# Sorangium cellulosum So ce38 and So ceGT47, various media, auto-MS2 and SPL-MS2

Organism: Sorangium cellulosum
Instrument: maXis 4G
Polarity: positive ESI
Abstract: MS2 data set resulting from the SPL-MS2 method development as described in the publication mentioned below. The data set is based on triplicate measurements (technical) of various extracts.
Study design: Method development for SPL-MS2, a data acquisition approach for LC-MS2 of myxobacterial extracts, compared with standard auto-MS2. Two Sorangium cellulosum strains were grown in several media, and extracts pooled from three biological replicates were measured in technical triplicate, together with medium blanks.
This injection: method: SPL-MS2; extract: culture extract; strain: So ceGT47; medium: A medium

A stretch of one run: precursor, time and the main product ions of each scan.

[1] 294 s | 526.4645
519.2974:63 518.2969:117 500.5964:122 500.2642:118 488.2560:65 487.2539:280 460.2740:145 459.2596:183 418.2265:139 417.7244:549 417.2233:999 408.2178:118 389.2530:64 381.7045:103 375.1734:193 374.1703:723 373.2006:131 372.6992:263 371.2278:104 363.6944:100 358.7024:68 348.1949:83 347.1921:459 346.1738:64 277.1172:233 258.1453:94 249.1229:120 242.1866:189 240.1338:87 233.1656:89 228.1060:109 227.1028:850 219.1129:156 201.0869:128 199.1086:279 191.1189:316

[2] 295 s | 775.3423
718.3779:31 687.3176:62 686.3099:100 669.3491:39 668.8434:71 640.3000:53 620.8174:35 620.3150:137 619.8105:247 619.3113:309 572.2834:50 571.2814:141 563.7726:144 563.2703:377 562.7687:659 554.7594:40 554.2576:65 514.2556:40 428.2408:31 427.2281:45 425.3108:115 417.7240:49 417.2245:102 409.2806:46 397.3159:88 326.2429:39 325.1863:138 313.2309:216 312.2280:999 310.2119:42 267.2067:38 214.1621:91 213.1601:629 197.1280:33 185.1649:159 169.1342:34

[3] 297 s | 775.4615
773.9371:134 773.8842:99 773.4052:67 687.3151:69 686.3056:192 669.8336:86 669.3375:68 667.3736:72 620.3050:108 619.8074:211 619.3123:169 604.8286:96 571.2811:132 564.7583:104 564.2656:122 563.7614:434 563.2637:393 562.7687:318 547.2845:98 529.2781:73 514.2570:57 495.2834:81 484.2035:62 440.2087:90 427.2310:64 426.3182:68 425.3090:189 325.1858:116 313.2324:157 312.2282:999 310.2117:78 295.0578:64 269.1613:72 214.1604:104 213.1602:718 185.1652:191

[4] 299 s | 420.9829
400.7145:62 397.2816:131 382.2016:76 369.2857:110 369.2139:157 356.2005:58 355.1972:186 351.1991:72 341.2161:130 327.2018:222 327.1642:95 323.2086:87 299.2149:224 299.1704:72 298.2121:993 289.1883:183 284.1947:109 258.1443:62 257.1320:74 256.1291:424 252.1341:64 239.1766:76 238.1191:508 228.1792:177 227.1755:999 200.1841:88 199.1807:571 199.1073:138 189.1237:72 181.0984:236 171.1133:76

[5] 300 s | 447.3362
389.2009:33 367.1859:44 334.1761:46 318.1820:38 317.1677:35 316.1653:120 302.1931:23 301.1953:146 300.1914:999 298.2109:31 289.1917:33 283.0567:26 282.1806:46 254.1053:24 246.1324:91 245.1287:407 243.1369:38 227.1758:31 218.1369:64 217.1335:410 206.1007:35 205.0972:81 204.1417:22 203.1392:203 199.1807:37 189.0730:38 188.0710:42 170.1002:40 169.0969:220

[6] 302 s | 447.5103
429.2383:32 428.9885:40 420.7612:36 409.2353:28 378.2376:34 367.1874:37 334.1761:42 332.1562:33 317.1681:45 316.1637:194 301.1949:168 300.1917:999 288.1701:31 282.1814:48 246.1331:80 245.1283:463 226.1193:37 218.1379:95 217.1342:400 203.1391:182 188.0712:28 187.1081:38 169.0975:223

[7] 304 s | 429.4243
407.2235:61 402.2328:126 401.2284:259 384.2024:137 383.2151:103 373.2334:90 370.2217:67 369.2233:241 357.2434:62 356.2044:84 355.7061:53 352.1967:159 309.1917:101 307.6763:77 282.1558:68 272.1698:54 255.1644:194 254.1617:999 246.1304:64 245.1282:387 237.1348:266 234.1435:62 218.1371:175 217.1335:964 214.1265:143 213.1235:579 212.1398:166 209.1414:81 195.1105:83 194.1319:134 186.1073:64 185.1042:100

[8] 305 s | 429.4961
401.2289:415 385.2056:70 384.1999:81 383.2186:118 370.2245:100 369.2240:417 357.2074:105 355.6997:67 353.2011:97 352.1982:200 351.2144:70 307.1764:71 282.1569:67 272.1712:67 255.1670:167 254.1612:942 246.1321:133 245.1290:460 237.1345:246 234.1417:73 218.1375:162 217.1340:999 214.1272:98 213.1233:662 212.1399:142 195.1119:86 185.1041:225

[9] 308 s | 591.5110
568.3264:23 495.2701:23 494.2677:31 459.2641:61 443.2489:27 413.2553:38 383.1953:33 382.1902:62 381.2139:29 348.1776:46 347.1825:207 346.1792:999 344.1811:26 343.1867:35 342.1836:105 324.1725:23 295.0576:55 286.1388:22 283.0608:36 263.1393:28 251.1227:28 250.1325:23 249.1264:257 247.1261:30 246.1344:27 245.1317:117 233.1288:22 229.1542:44 227.1034:26 218.1402:34 217.1363:252 201.1254:27 198.1325:73 197.1287:512 172.1133:30 169.1335:269

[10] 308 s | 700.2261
696.3542:56 646.2910:83 608.7991:104 608.2981:258 607.7968:723 607.2958:999 599.7867:40 599.2870:80 598.7838:142 598.2912:129 579.3245:39 568.2963:50 541.7718:56 541.2693:69 536.7752:65 536.2725:59 532.2637:59 527.7684:65 527.2719:53 519.2422:48 518.2341:125 480.2552:40 468.2361:66 467.7341:177 459.2301:61 458.7292:83 455.2127:162 417.7121:45 417.2101:68 357.1487:50 356.1439:229 280.1291:55 239.1136:63 227.1026:170 199.1085:92 185.1292:43

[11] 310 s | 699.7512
696.3537:36 646.2916:65 608.7974:63 608.2977:240 607.7969:637 607.2957:999 599.2856:66 598.7851:128 598.2894:83 568.2953:34 541.7698:48 541.2686:94 536.2728:63 532.7651:28 532.2627:33 527.2689:34 519.2371:32 518.2340:125 500.2252:28 468.2340:58 467.7337:122 459.2300:45 458.7283:65 456.2135:29 455.2125:112 417.2099:63 379.2077:32 358.1590:31 357.1477:41 356.1444:173 280.1290:43 266.1245:40 249.1224:40 239.1139:40 227.1028:117 199.1080:73

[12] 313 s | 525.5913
496.2783:144 495.2725:318 480.2627:48 467.2751:133 437.2428:49 402.7143:49 394.2289:49 392.2261:62 388.2154:58 384.1879:83 383.1938:245 382.1903:999 378.1690:44 364.1791:73 348.1887:45 338.2009:84 327.1648:70 318.1866:40 315.1814:43 314.6828:56 295.0578:52 281.1626:46 280.1486:47 279.1450:112 263.1430:49 255.1687:41 251.1493:115 245.1309:42 235.1073:53 230.1576:109 229.1549:890 226.1555:41 226.1214:54 223.1534:136 217.1360:105 205.0978:68

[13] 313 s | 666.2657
612.3181:62 611.3144:146 583.3162:44 574.8149:111 574.3112:373 573.8110:416 559.3456:50 514.2599:60 513.2499:61 512.2443:187 501.2784:117 500.7774:571 500.2757:999 499.2469:37 491.7703:64 491.2679:75 488.3092:49 484.2493:90 477.2068:41 443.7375:40 441.2073:179 424.1796:70 389.2368:66 358.1728:43 333.2013:39 332.1944:178 330.1755:40 313.1499:82 295.1390:52 271.1414:47 260.1975:128 245.1265:62 242.1131:58 240.1335:78 200.1039:74 185.1287:172

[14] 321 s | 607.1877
572.2943:48 571.2931:46 496.2777:123 495.2741:551 467.2830:103 451.2415:88 450.7423:108 437.7312:68 436.7432:70 411.2180:68 402.7180:109 402.2147:190 397.2232:66 393.2187:105 392.2179:350 388.7216:55 388.2192:111 383.1946:181 382.1904:999 364.1826:46 344.1437:69 327.1657:56 309.1529:68 295.1643:199 279.1463:66 266.1593:48 251.1502:154 249.1600:48 229.1176:57 223.1062:65 217.1376:44 213.1605:52 211.1442:127 183.1498:145 182.0814:131 177.0576:51

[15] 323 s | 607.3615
600.3322:122 552.7685:139 544.2690:119 543.7662:215 522.2907:99 520.2917:276 502.2465:174 496.2769:149 495.2733:569 488.2559:162 485.7775:169 485.2760:191 468.2852:92 451.2439:119 450.7395:174 438.2285:94 437.7344:103 436.7436:124 411.2197:99 402.7185:146 402.2155:171 393.2179:107 392.2177:351 383.1927:236 382.1901:999 366.2135:176 354.6783:91 339.1986:87 309.6698:134 279.1435:104 251.1509:141 245.0777:100 223.1079:138 213.1597:147 211.1445:289 183.1497:167

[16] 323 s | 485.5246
445.2935:171 444.2923:329 442.2561:151 430.2401:97 429.7389:174 429.2372:452 428.7374:999 427.2681:82 425.2267:140 419.7329:207 413.1806:224 408.2058:163 346.2265:71 345.2242:414 334.6798:210 329.2011:113 328.1979:293 316.1288:203 298.1174:186 289.1330:93 288.1339:254 286.1541:135 283.0595:109 270.1237:107 258.1589:189 241.1344:107 240.1526:89 239.1510:205 228.1044:76 227.1021:482 211.1451:82 200.1096:117 199.1079:274 189.1217:93 183.1490:116 159.0919:93

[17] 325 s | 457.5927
344.2529:57 340.1601:39 337.2251:33 326.2430:104 281.2221:34 246.1883:152 245.1861:733 229.1548:41 214.1624:113 213.1597:999 199.1813:42 186.1670:147 185.1655:930

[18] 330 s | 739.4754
730.3862:85 696.3553:173 681.3784:85 597.3320:105 588.3181:140 568.2963:218 533.2808:89 526.3397:119 525.3383:194 508.3090:88 498.2652:172 497.3423:230 480.3163:137 477.2389:136 476.7393:306 455.2121:288 413.2558:240 412.2545:999 395.2282:97 385.1819:207 384.2596:175 368.1576:117 367.1733:134 356.1453:279 342.2211:126 341.2186:677 327.1663:94 300.1714:119 300.1559:90 299.1707:471 271.1777:105 257.1243:232 227.1758:398 227.1017:98 199.1806:320 186.0873:107

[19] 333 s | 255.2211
238.0588:59 237.0548:344 228.0734:138 227.0704:663 226.0623:30 212.0465:38 211.0755:36 210.0666:43 209.0617:80 200.0791:132 199.0757:999 198.0671:43 197.0601:44 184.0521:45 182.0694:47 181.0650:213 171.0799:58 157.0644:30

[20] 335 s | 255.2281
238.0585:49 237.0548:346 228.0738:141 227.0704:889 226.0614:37 211.0748:39 210.0680:40 209.0609:81 200.0792:117 199.0757:999 197.0598:50 182.0703:42 181.0651:229 171.0807:61

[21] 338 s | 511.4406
407.2644:114 398.2499:63 389.2382:70 310.2133:169 293.1822:78 276.1562:166 267.1502:60 257.0716:62 256.0674:312 255.0645:999 242.1861:74 211.1432:145 199.1805:59 197.1303:140 183.1503:93

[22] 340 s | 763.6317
744.3885:54 678.1573:44 658.3614:133 657.3592:266 630.3654:56 629.3641:103 545.2773:116 544.2750:287 535.2924:65 534.2916:199 517.2839:45 516.2793:87 510.2911:107 492.2791:64 473.2384:144 464.2872:42 444.2480:42 431.1908:105 429.2479:63 427.2314:48 397.2072:69 388.2255:200 388.1490:86 387.2231:999 377.1893:65 376.1857:167 369.2116:43 316.1646:176 290.1695:47 283.1834:56 282.1810:295 254.1874:46 229.1175:122 219.1342:108 217.1339:48 169.0976:118

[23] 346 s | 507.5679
410.2042:33 393.1989:50 392.1967:207 374.1856:12 362.2023:10 361.1945:36 360.1904:207 264.1425:49 263.1390:286 247.1358:15 246.1306:163 245.1287:999 227.1752:10 227.1215:11 219.1404:17 218.1362:115 217.1339:696

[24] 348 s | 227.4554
200.1845:97 199.1806:999 185.1272:18 184.1205:90 182.1535:44 171.1139:41 170.1060:15 168.1384:36 155.1623:19 154.1599:210

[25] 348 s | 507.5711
411.2101:19 410.2057:19 393.1989:85 392.1956:221 364.2003:14 362.1904:18 361.1947:76 360.1914:235 346.1904:17 281.1371:24 264.1428:65 263.1388:347 247.1344:38 246.1311:204 245.1288:999 227.1750:25 219.1417:22 218.1378:141 217.1335:854 199.1817:14

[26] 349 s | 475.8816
464.2852:59 436.2870:42 351.2010:213 323.2051:81 279.1338:187 254.1506:50 252.1346:91 250.1614:236 249.1577:999 245.1290:62 213.1586:48

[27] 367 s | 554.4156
503.2813:98 502.3213:81 491.2487:78 473.2395:90 469.2392:207 454.7913:79 438.3058:106 391.2050:106 390.2009:148 389.2369:98 356.1554:443 350.2257:114 349.7254:175 344.1826:194 342.2366:98 338.1452:221 310.2111:149 280.1645:78 277.1183:190 267.1077:214 261.1588:100 250.1266:89 249.1234:520 249.0983:128 243.1335:468 239.1134:90 231.1127:301 228.1163:156 227.1144:999 222.1324:175 221.1283:644 215.1400:294 211.1440:143 187.1441:189 183.1489:93 176.1074:234

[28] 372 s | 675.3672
675.3668:72 666.6917:64 666.3597:90 665.0237:55 656.0630:67 640.3599:65 640.1100:177 639.3405:54 631.8452:60 631.6810:55 631.5163:59 631.3403:232 631.1802:70 631.0106:59 616.3001:69 611.8218:61 609.3510:67 599.5674:52 553.7800:62 550.3242:60 544.2728:87 506.7635:62 448.2627:96 447.2587:222 445.2384:60 376.1845:154 348.1848:60 316.1652:71 301.1935:264 300.1910:999 295.0570:86 283.0580:56 245.1260:98 229.1177:166 183.1474:63 169.0983:69

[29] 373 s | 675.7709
666.3644:26 666.0284:14 631.5110:24 631.1769:13 631.0117:17 586.3414:21 545.2797:19 544.2739:60 516.2795:17 474.2384:21 473.2373:59 448.2622:50 447.2586:179 431.1918:15 427.2317:22 397.2089:16 389.1522:20 388.1487:40 377.1904:25 376.1854:92 360.1547:17 348.1910:16 330.1811:21 326.1698:34 316.1651:63 302.1964:24 301.1945:131 300.1916:999 282.1808:21 245.1285:44 230.1213:17 229.1183:107 217.1328:21 203.1390:36 201.1245:17 169.0982:86

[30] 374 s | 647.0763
573.3807:32 573.2519:53 572.3793:90 544.3844:35 474.3118:100 473.3109:399 460.2971:30 460.1668:46 459.2956:93 446.3199:32 445.3163:116 401.2734:75 373.1329:32 362.2322:39 361.2301:233 360.2274:999 351.2528:41 346.2108:42 327.2461:33 326.2438:117 315.2052:31 300.1942:64 288.1917:88 269.1739:66 261.1590:30 248.1471:197 247.1442:987 245.1301:56 244.1289:265 227.1756:196 220.1520:51 219.1489:348 213.1606:157 199.1808:105 185.1653:40 175.1067:52

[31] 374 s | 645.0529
573.3829:48 573.2492:95 572.3790:129 544.3830:59 474.3141:102 473.3112:425 460.1647:62 459.2947:79 446.3172:45 445.3155:136 425.3097:33 401.2750:67 374.2408:34 373.1342:48 361.2305:202 360.2276:999 357.2113:34 346.2107:68 326.2431:129 315.2070:58 288.1907:78 269.1742:32 261.1592:48 248.1465:133 247.1444:969 245.1319:51 244.1292:461 228.1781:38 227.1751:176 220.1527:34 219.1493:344 213.1593:116 199.1809:72 185.1647:33 175.1084:45 169.0964:34

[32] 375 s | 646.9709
645.3426:42 644.8407:37 573.3826:39 573.2490:89 572.3784:78 555.2386:29 544.3843:57 474.3149:100 473.3115:406 460.1652:60 459.2944:63 446.3207:35 445.3159:115 425.3096:34 401.2751:74 376.1850:29 361.2306:178 360.2277:999 357.2129:30 346.2125:44 327.2452:28 326.2430:115 315.2061:54 288.1920:80 248.1476:170 247.1441:873 245.1320:59 244.1288:391 227.1757:207 220.1518:46 219.1491:330 213.1594:113 199.1808:64 185.1654:32 175.1083:38 169.0966:36

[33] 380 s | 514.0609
468.2778:138 427.2373:158 426.2329:327 398.2400:222 397.2792:122 369.2845:137 369.2123:85 356.1986:171 355.1972:386 351.2000:128 337.1875:100 329.1830:108 328.2061:167 327.2025:672 327.1670:171 299.2176:208 298.2115:999 295.0612:91 289.1877:100 277.1375:130 276.1330:514 268.1315:114 258.1428:108 256.1276:447 252.1354:98 239.1216:94 238.1179:341 230.1311:102 227.1756:905 205.0971:700 199.1806:432 189.0738:125 188.0699:771 181.0964:134

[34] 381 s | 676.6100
659.2888:49 658.2871:115 629.3418:51 512.2189:156 511.2176:304 499.2574:55 493.2075:185 483.2230:75 465.2106:113 414.2038:73 411.1732:54 410.1701:443 396.1908:187 392.1605:42 382.1757:42 365.1523:86 364.1497:228 346.1385:100 313.1521:48 283.0614:41 279.1345:44 277.1183:102 268.1358:110 267.1331:469 264.1056:120 263.1019:999 250.1241:45 249.1237:323 237.1208:58 235.1073:386 231.1117:97 229.1549:45 227.1785:45 221.1282:208 217.0971:41 207.1125:51

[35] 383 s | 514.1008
468.2798:169 427.2348:79 426.2330:351 398.2382:177 397.2801:173 369.2854:123 356.1990:107 355.1972:634 329.1796:81 328.2031:94 327.2016:584 327.1649:109 299.2146:272 298.2126:815 276.1338:529 257.1310:90 256.1290:501 238.1185:318 228.1786:107 227.1754:999 206.0983:104 205.0975:770 199.1805:377 199.1099:127 189.0732:84 188.0704:691 181.0967:106

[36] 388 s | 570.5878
553.3324:218 552.3270:664 535.3219:110 534.3177:538 516.3063:171 482.2326:63 453.2381:84 452.2388:354 413.2112:123 412.2087:520 342.2320:92 295.0573:104 258.1106:88 240.1335:72 185.0773:127 184.0734:999

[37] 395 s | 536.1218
510.3259:107 492.3169:178 480.3162:124 468.2821:87 464.2866:80 452.3225:141 450.2693:145 435.2947:122 411.2591:225 393.2490:299 392.1997:226 391.1966:999 381.2489:189 375.1734:132 374.1700:584 367.2333:201 353.2536:297 351.2023:149 339.2385:222 322.2119:90 310.2131:215 296.1953:85 294.1448:288 282.1830:91 277.1179:303 276.1344:310 269.1682:105 268.1655:543 240.1709:133 231.1138:110 227.1219:97 226.1184:679 211.1440:280 198.1242:198 183.1498:143 166.0869:86

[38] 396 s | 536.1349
518.3299:121 492.3152:108 480.3184:175 468.2787:149 452.3222:204 450.2688:190 435.2928:98 411.2592:219 393.2484:278 392.1986:233 391.1961:999 381.2480:178 375.1727:300 374.1699:653 367.2328:157 353.2538:332 351.2011:110 339.2393:213 323.2070:124 322.2119:102 310.2117:209 296.1976:92 294.1432:123 277.1186:315 276.1334:461 271.0598:274 269.1683:131 268.1659:634 240.1720:156 227.1226:128 226.1188:561 225.1600:88 211.1443:267 201.1241:102 198.1239:128 183.1496:116

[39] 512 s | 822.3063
822.2948:83 790.3882:76 785.5275:55 742.3763:69 735.9109:60 735.3991:66 637.6906:55 587.2245:66 586.2228:256 585.2198:720 568.2100:169 567.2112:497 530.1797:71 524.2144:59 506.1910:91 398.1773:104 380.1653:154 332.1082:66 312.1118:59 311.1076:348 295.1259:57 294.1350:227 294.0991:87 293.1316:920 293.0974:999 275.0853:82 238.1057:75 237.1138:134 236.1097:672

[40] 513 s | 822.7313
804.2964:26 689.8576:24 603.2312:109 587.2214:76 586.2230:233 585.2209:794 570.2114:26 569.2150:40 568.2145:92 567.2095:451 542.2195:40 530.1808:102 524.2047:43 512.1720:67 507.1979:34 506.1936:73 480.1441:39 399.1756:40 398.1738:153 380.1625:152 332.1082:71 312.1110:34 311.1074:270 295.1292:38 294.1342:213 294.1005:156 293.1317:959 293.0980:999 275.0869:58 265.1357:25 238.1064:43 237.1132:115 236.1100:630 232.0806:45 206.0654:27 188.0555:65
